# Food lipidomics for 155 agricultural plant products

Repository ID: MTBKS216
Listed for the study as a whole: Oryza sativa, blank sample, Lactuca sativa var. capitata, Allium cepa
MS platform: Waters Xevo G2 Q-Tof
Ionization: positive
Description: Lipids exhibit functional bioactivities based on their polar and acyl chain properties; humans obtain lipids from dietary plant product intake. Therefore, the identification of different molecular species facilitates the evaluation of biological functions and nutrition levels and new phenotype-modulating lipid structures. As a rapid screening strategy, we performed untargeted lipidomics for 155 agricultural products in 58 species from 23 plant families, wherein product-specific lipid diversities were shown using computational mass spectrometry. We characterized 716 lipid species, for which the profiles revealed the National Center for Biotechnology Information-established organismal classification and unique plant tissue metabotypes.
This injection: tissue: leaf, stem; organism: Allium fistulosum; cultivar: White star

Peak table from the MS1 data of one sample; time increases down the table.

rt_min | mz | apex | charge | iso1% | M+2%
10.35 | 858.893 | 6.5e2 | - | - | -
10.35 | 1019.731 | 3.8e2 | - | - | -
10.36 | 650.685 | 6.0e2 | - | - | -
10.36 | 963.911 | 3.1e2 | - | - | -
10.37 | 893.518 | 3.0e2 | - | - | -
10.39 | 1017.740 | 1.3e3 | 1 | 71 | -
10.39 | 392.273 | 7.1e2 | - | - | -
10.39 | 893.805 | 3.9e2 | - | - | -
10.39 | 537.446 | 3.6e2 | - | - | -
10.39 | 862.837 | 3.3e2 | - | - | -
10.39 | 688.481 | 3.2e2 | - | - | -
10.39 | 716.504 | 3.0e2 | - | - | -
10.40 | 967.907 | 1.3e3 | - | - | -
10.40 | 967.876 | 1.3e3 | - | - | -
10.40 | 190.958 | 9.1e2 | - | - | -
10.40 | 1015.739 | 8.5e2 | 1 | 97 | -
10.40 | 681.629 | 5.8e2 | 1 | 46 | -
10.40 | 698.659 | 5.5e2 | - | - | -
10.40 | 907.752 | 4.8e2 | - | - | -
10.40 | 130.052 | 3.9e2 | - | - | -
10.40 | 908.768 | 3.6e2 | - | - | -
10.40 | 932.850 | 3.3e2 | - | - | -
10.42 | 1017.721 | 8.3e2 | - | - | -
10.42 | 900.835 | 5.5e2 | 1 | 29 | -
10.42 | 988.901 | 5.1e2 | - | - | -
10.43 | 891.793 | 1.5e3 | 1 | 70 | -
10.43 | 630.593 | 1.5e3 | 1 | 50 | 6
10.43 | 1015.757 | 6.2e2 | - | - | -
10.43 | 987.919 | 4.8e2 | - | - | -
10.43 | 1002.918 | 4.5e2 | - | - | -
10.43 | 954.901 | 4.0e2 | - | - | -
10.43 | 901.858 | 3.6e2 | 1 | 53 | -
10.43 | 956.868 | 3.5e2 | - | - | -
10.43 | 715.509 | 3.1e2 | - | - | -
10.44 | 976.852 | 4.5e2 | - | - | -
10.44 | 1054.004 | 3.9e2 | - | - | -
10.47 | 826.820 | 6.7e2 | - | - | -
10.47 | 930.886 | 5.1e2 | - | - | -
10.47 | 690.483 | 3.6e2 | - | - | -
10.47 | 199.174 | 3.5e2 | - | - | -
10.47 | 917.882 | 3.1e2 | - | - | -
10.48 | 986.914 | 6.5e2 | - | - | -
10.48 | 872.589 | 6.2e2 | 1 | 65 | -
10.49 | 962.927 | 5.2e2 | - | - | -
10.49 | 1053.018 | 2.9e2 | - | - | -
10.50 | 915.870 | 9.4e2 | - | - | -
10.50 | 714.494 | 8.4e2 | - | - | -
10.50 | 892.533 | 3.2e2 | - | - | -
10.51 | 826.842 | 5.0e2 | - | - | -
10.51 | 1004.966 | 3.9e2 | - | - | -
10.51 | 988.912 | 3.8e2 | - | - | -
10.52 | 695.456 | 3.9e2 | - | - | -
10.52 | 568.583 | 3.7e2 | - | - | -
10.52 | 858.802 | 3.7e2 | - | - | -
10.52 | 147.932 | 9.2e2 | - | - | -
10.52 | 871.587 | 6.8e2 | - | - | -
10.52 | 758.570 | 4.7e2 | 1 | 39 | -
10.52 | 865.830 | 3.4e2 | - | - | -
10.53 | 149.931 | 1.2e3 | - | - | -
10.53 | 167.035 | 4.5e2 | - | - | -
10.53 | 551.552 | 4.4e2 | - | - | -
10.53 | 850.841 | 3.6e2 | - | - | -
10.53 | 953.893 | 3.1e2 | - | - | -
10.53 | 986.905 | 7.8e2 | - | - | -
10.53 | 893.536 | 4.7e2 | - | - | -
10.53 | 338.340 | 4.6e2 | - | - | -
10.53 | 851.843 | 3.5e2 | - | - | -
10.53 | 1046.996 | 3.4e2 | - | - | -
10.54 | 1004.952 | 9.1e2 | 1 | 57 | -
10.54 | 872.563 | 5.7e2 | - | - | -
10.54 | 1013.926 | 5.7e2 | - | - | -
10.54 | 978.901 | 6.8e2 | - | - | -
10.55 | 1219.027 | 1.2e3 | 1 | 115 | -
10.55 | 979.906 | 7.7e2 | 1 | 30 | -
10.55 | 782.574 | 3.2e2 | - | - | -
10.55 | 718.742 | 2.9e2 | - | - | -
10.56 | 190.961 | 6.9e2 | - | - | -
10.56 | 1206.032 | 4.1e2 | - | - | -
10.56 | 1260.041 | 5.3e2 | - | - | -
10.56 | 111.087 | 2.9e2 | - | - | -
10.56 | 1012.926 | 1.2e3 | 1 | 81 | -
10.56 | 1221.071 | 3.7e2 | - | - | -
10.57 | 171.150 | 5.2e2 | - | - | -
10.57 | 758.582 | 4.0e2 | - | - | -
10.57 | 912.867 | 3.7e2 | - | - | -
10.57 | 872.579 | 8.9e2 | - | - | -
10.57 | 712.479 | 3.1e2 | - | - | -
10.58 | 690.509 | 5.7e2 | - | - | -
10.58 | 962.947 | 4.3e2 | - | - | -
10.58 | 782.557 | 3.7e2 | - | - | -
10.58 | 1055.777 | 3.4e2 | - | - | -
10.58 | 893.537 | 6.9e2 | - | - | -
10.59 | 149.023 | 8.1e2 | - | - | -
10.59 | 714.503 | 7.6e2 | - | - | -
10.59 | 887.857 | 3.5e2 | - | - | -
10.59 | 832.891 | 3.0e2 | - | - | -
10.59 | 968.909 | 1.1e3 | - | - | -
10.59 | 978.921 | 2.8e2 | - | - | -
10.59 | 894.519 | 5.8e2 | - | - | -
10.59 | 1008.926 | 5.4e2 | 1 | 68 | -
10.59 | 241.206 | 3.9e2 | - | - | -
10.59 | 974.886 | 3.2e2 | - | - | -
10.59 | 695.456 | 2.8e2 | - | - | -
10.60 | 886.863 | 3.6e2 | - | - | -
10.60 | 1056.782 | 3.1e2 | - | - | -
10.60 | 1055.765 | 4.7e2 | - | - | -
10.60 | 710.479 | 3.0e2 | - | - | -
10.60 | 207.160 | 2.9e2 | - | - | -
10.61 | 1057.760 | 3.9e2 | 1 | 101 | -
10.61 | 1220.045 | 6.1e2 | 1 | 46 | -
10.61 | 1012.927 | 5.7e2 | - | - | -
10.61 | 895.539 | 4.5e2 | - | - | -
10.62 | 1206.069 | 7.4e2 | - | - | -
10.62 | 171.148 | 4.9e2 | - | - | -
10.62 | 190.958 | 1.0e3 | - | - | -
10.62 | 199.162 | 6.6e2 | - | - | -
10.62 | 129.106 | 4.0e2 | - | - | -
10.62 | 1004.969 | 3.9e2 | - | - | -
10.62 | 338.344 | 3.8e2 | - | - | -
10.62 | 171.139 | 3.0e2 | - | - | -
10.62 | 893.546 | 6.0e2 | - | - | -
10.62 | 1008.940 | 5.1e2 | - | - | -
10.63 | 974.906 | 6.0e2 | - | - | -
10.63 | 167.038 | 4.8e2 | - | - | -
10.63 | 1013.924 | 3.7e2 | - | - | -
10.63 | 888.853 | 3.4e2 | - | - | -
10.63 | 690.521 | 3.3e2 | - | - | -
10.63 | 969.892 | 3.0e2 | - | - | -
10.63 | 279.157 | 6.1e2 | - | - | -
10.63 | 979.851 | 5.1e2 | - | - | -
10.64 | 968.898 | 6.9e2 | - | - | -
10.65 | 688.486 | 5.1e2 | - | - | -
10.65 | 957.718 | 4.0e2 | - | - | -
10.66 | 695.456 | 3.5e2 | - | - | -
10.67 | 936.888 | 3.4e2 | - | - | -
10.68 | 956.735 | 1.1e3 | - | - | -
10.68 | 690.504 | 7.2e2 | - | - | -
10.68 | 893.510 | 3.7e2 | - | - | -
10.69 | 893.565 | 5.5e2 | - | - | -
10.69 | 892.859 | 3.9e2 | - | - | -
10.69 | 118.087 | 3.7e2 | - | - | -
10.69 | 621.620 | 3.4e2 | - | - | -
10.69 | 536.436 | 3.3e2 | - | - | -
10.70 | 868.849 | 6.4e2 | - | - | -
10.70 | 885.794 | 4.3e2 | - | - | -
10.70 | 954.754 | 3.6e2 | - | - | -
10.70 | 894.535 | 3.2e2 | - | - | -
10.71 | 1019.898 | 1.1e3 | - | - | -
10.71 | 892.879 | 3.8e2 | - | - | -
10.71 | 198.163 | 3.3e2 | - | - | -
10.71 | 934.916 | 3.0e2 | - | - | -
10.71 | 921.885 | 2.8e2 | - | - | -
10.72 | 955.717 | 1.4e3 | 1 | 68 | -
10.72 | 1127.064 | 1.4e3 | 1 | 102 | 44
10.72 | 878.862 | 3.7e2 | - | - | -
10.72 | 171.154 | 3.2e2 | - | - | -
10.73 | 1019.886 | 1.1e3 | 1 | 90 | 36
10.73 | 392.280 | 4.7e2 | - | - | -
10.73 | 1068.733 | 4.6e2 | 1 | 91 | 95
10.73 | 1069.753 | 3.3e2 | - | - | -
10.73 | 870.812 | 7.5e2 | - | - | -
10.73 | 1038.941 | 4.7e2 | - | - | -
10.73 | 879.866 | 4.6e2 | - | - | -
10.73 | 1216.931 | 4.5e2 | 1 | 94 | -
10.75 | 872.565 | 8.3e2 | - | - | -
10.75 | 893.546 | 3.7e2 | - | - | -
10.76 | 338.334 | 5.0e2 | - | - | -
10.77 | 536.433 | 5.9e2 | - | - | -
10.77 | 338.344 | 3.0e2 | - | - | -
10.78 | 391.278 | 1.2e3 | - | - | -
10.78 | 167.034 | 4.1e2 | - | - | -
10.78 | 129.103 | 3.7e2 | - | - | -
10.79 | 149.023 | 1.0e3 | - | - | -
10.79 | 872.588 | 4.8e2 | - | - | -
10.79 | 715.518 | 3.6e2 | - | - | -
10.79 | 1234.099 | 9.7e2 | 1 | 46 | -
10.79 | 147.932 | 1.2e3 | - | - | -
10.79 | 714.500 | 6.1e2 | - | - | -
10.79 | 207.154 | 3.4e2 | - | - | -
10.80 | 716.520 | 5.1e2 | - | - | -
10.80 | 866.884 | 1.1e3 | - | - | -
10.80 | 715.494 | 4.5e2 | - | - | -
10.80 | 188.962 | 4.3e2 | - | - | -
10.80 | 783.557 | 3.5e2 | - | - | -
10.81 | 979.896 | 1.1e3 | - | - | -
10.81 | 782.574 | 4.4e2 | - | - | -
10.82 | 391.284 | 1.6e3 | - | - | -
10.82 | 1233.086 | 9.2e2 | - | - | -
10.82 | 111.090 | 4.7e2 | - | - | -
10.82 | 871.581 | 9.2e2 | - | - | -
10.82 | 688.495 | 8.4e2 | - | - | -
10.83 | 872.567 | 7.3e2 | - | - | -
10.83 | 241.204 | 4.9e2 | - | - | -
10.84 | 916.863 | 7.0e2 | - | - | -
10.84 | 890.868 | 6.2e2 | - | - | -
10.84 | 782.564 | 5.3e2 | - | - | -
10.84 | 988.899 | 4.4e2 | - | - | -
10.84 | 917.887 | 9.9e2 | 1 | 30 | -
10.84 | 866.867 | 3.8e2 | - | - | -
10.84 | 892.528 | 3.0e2 | - | - | -
